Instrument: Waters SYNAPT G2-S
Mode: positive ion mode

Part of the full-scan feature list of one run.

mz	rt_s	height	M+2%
391.555	59	3.1e2	-
150.113	60	3.4e2	-
124.025	61	3.0e2	-
365.107	63	3.2e2	-
207.024	63	2.4e2	-
183.112	63	2.6e2	-
124.024	66	3.1e2	-
507.997	69	3.3e2	-
183.113	70	2.7e2	-
479.069	70	3.1e2	-
136.064	70	3.3e2	-
912.159	71	4.8e2	-
316.920	71	2.9e2	-
340.882	71	2.9e2	-
385.067	71	2.4e2	-
552.816	71	2.3e2	-
457.587	71	3.6e2	-
446.846	71	3.6e2	-
365.104	71	2.6e2	-
274.911	71	3.6e2	-
268.999	72	3.8e2	-
490.058	73	2.6e2	-
314.902	73	2.5e2	-
220.973	74	2.5e2	-
301.075	75	2.8e2	-
280.097	75	5.4e2	-
522.532	75	4.5e2	-
487.053	75	2.7e2	-
512.545	75	2.5e2	-
934.145	76	5.4e2	-
448.082	76	2.4e2	-
325.083	76	4.5e2	-
529.985	76	4.1e2	-
410.025	76	3.7e2	-
978.107	76	3.1e2	-
103.039	76	3.0e2	-
450.014	77	3.3e2	-
956.142	77	3.1e2	-
341.093	77	3.0e2	-
450.020	77	4.9e2	-
261.128	77	4.9e2	-
159.059	77	3.9e2	-
425.583	77	2.9e2	-
1000.103	77	2.5e2	-
956.124	79	2.7e2	-
475.560	79	4.3e2	-
913.179	79	3.6e2	-
157.043	79	2.3e2	-
303.098	79	4.2e2	-
485.136	79	3.7e2	-
497.538	80	3.3e2	-
365.106	80	3.8e2	-
508.532	80	2.6e2	-
183.114	80	4.0e2	-
500.544	80	5.5e2	-
533.520	80	3.4e2	-
468.085	80	2.5e2	-
261.125	80	2.4e2	-
768.116	81	5.3e2	-
385.068	81	5.6e2	-
385.561	81	3.0e2	-
140.003	82	2.6e2	-
468.579	82	2.7e2	-
124.024	82	2.7e2	-
479.065	82	4.2e2	-
479.071	83	4.2e2	-
458.088	83	2.7e2	-
529.984	83	2.7e2	-
194.118	83	4.6e2	-
486.551	83	4.4e2	-
511.537	83	2.4e2	-
429.037	84	2.5e2	-
475.560	85	4.0e2	-
385.070	86	2.7e2	-
140.003	87	3.6e2	-
457.585	87	3.6e2	-
913.171	87	3.0e2	-
489.557	87	2.7e2	-
124.024	88	4.9e2	-
457.080	88	3.2e2	-
467.570	88	2.8e2	-
183.114	88	2.5e2	-
912.171	89	2.7e2	-
124.025	93	4.4e2	-
149.024	93	2.4e2	-
82.998	94	3.1e2	-
136.061	94	3.4e2	-
457.592	95	2.6e2	-
194.118	95	4.8e2	-
508.007	95	3.5e2	-
256.965	95	3.0e2	-
768.112	96	3.7e2	-
913.160	96	2.8e2	-
150.113	97	2.9e2	-
410.021	97	3.4e2	-
487.053	97	3.6e2	-
490.559	97	2.4e2	-
304.103	98	2.3e2	-
913.159	98	4.1e2	-
500.543	100	4.8e2	-
365.105	100	4.5e2	-
159.060	100	3.6e2	-
997.080	100	2.9e2	-
935.148	100	2.3e2	-
769.115	100	2.6e2	-
325.082	100	4.2e2	-
914.156	100	3.1e2	-
406.176	100	2.5e2	-
450.018	100	2.4e2	-
476.562	100	3.7e2	-
529.987	100	3.6e2	-
304.106	100	2.7e2	-
261.126	101	4.4e2	-
124.025	101	4.0e2	-
508.119	101	2.3e2	-
82.998	102	4.4e2	-
103.039	102	3.6e2	-
942.127	102	3.4e2	-
476.554	102	2.6e2	-
508.531	102	3.4e2	-
385.571	102	4.4e2	-
498.040	102	4.4e2	-
935.141	102	4.8e2	-
150.112	103	2.6e2	-
183.113	105	3.2e2	-
950.124	106	3.0e2	-
498.539	106	2.5e2	-
140.003	106	3.0e2	-
508.118	107	3.6e2	-
490.556	107	2.7e2	-
508.534	108	3.3e2	-
387.161	108	4.5e2	-
469.078	108	3.0e2	-
953.120	109	4.1e2	-
972.103	109	2.7e2	-
942.129	109	4.7e2	-
511.545	109	2.6e2	-
964.094	109	2.5e2	-
592.060	110	5.5e2	-
964.610	110	3.5e2	-
450.020	110	5.3e2	-
85.029	110	3.6e2	-
330.065	110	2.9e2	-
343.166	110	2.8e2	-
487.554	110	2.7e2	-
285.091	110	5.3e2	-
525.124	111	4.1e2	-
384.541	111	2.5e2	-
476.566	111	5.6e2	-
280.097	111	5.6e2	-
383.556	111	3.2e2	-
965.112	111	3.1e2	-
448.582	111	4.7e2	-
487.547	111	3.4e2	-
509.125	111	3.4e2	-
477.554	111	2.6e2	-
498.040	112	4.1e2	-
915.164	112	4.6e2	-
967.115	112	2.6e2	-
943.127	112	3.4e2	-
469.075	112	2.8e2	-
479.555	113	4.2e2	-
953.618	113	3.3e2	-
931.137	113	4.0e2	-
951.116	113	3.3e2	-
983.080	113	2.6e2	-
458.589	113	3.6e2	-
994.075	113	3.0e2	-
975.098	114	3.5e2	-
972.095	114	5.2e2	-
127.039	114	4.9e2	-
426.092	114	4.2e2	-
945.129	114	2.4e2	-
976.097	114	5.3e2	-
777.112	114	2.7e2	-
942.130	114	5.5e2	-
964.111	114	5.3e2	-
497.531	114	3.0e2	-
500.549	114	5.2e2	-
961.105	114	3.4e2	-
965.103	114	3.0e2	-
467.129	114	2.7e2	-
330.061	114	2.6e2	-
770.121	115	4.7e2	-
375.559	115	4.4e2	-
978.107	115	3.9e2	-
426.085	115	3.8e2	-
477.561	115	3.8e2	-
954.113	115	3.3e2	-
505.525	115	3.1e2	-
177.070	115	2.7e2	-
383.554	115	2.4e2	-
953.626	115	3.0e2	-
262.129	115	2.3e2	-
194.118	115	4.5e2	-
770.134	115	3.4e2	-
432.010	115	2.5e2	-
183.114	115	2.3e2	-
931.145	117	3.8e2	-
494.532	117	3.4e2	-
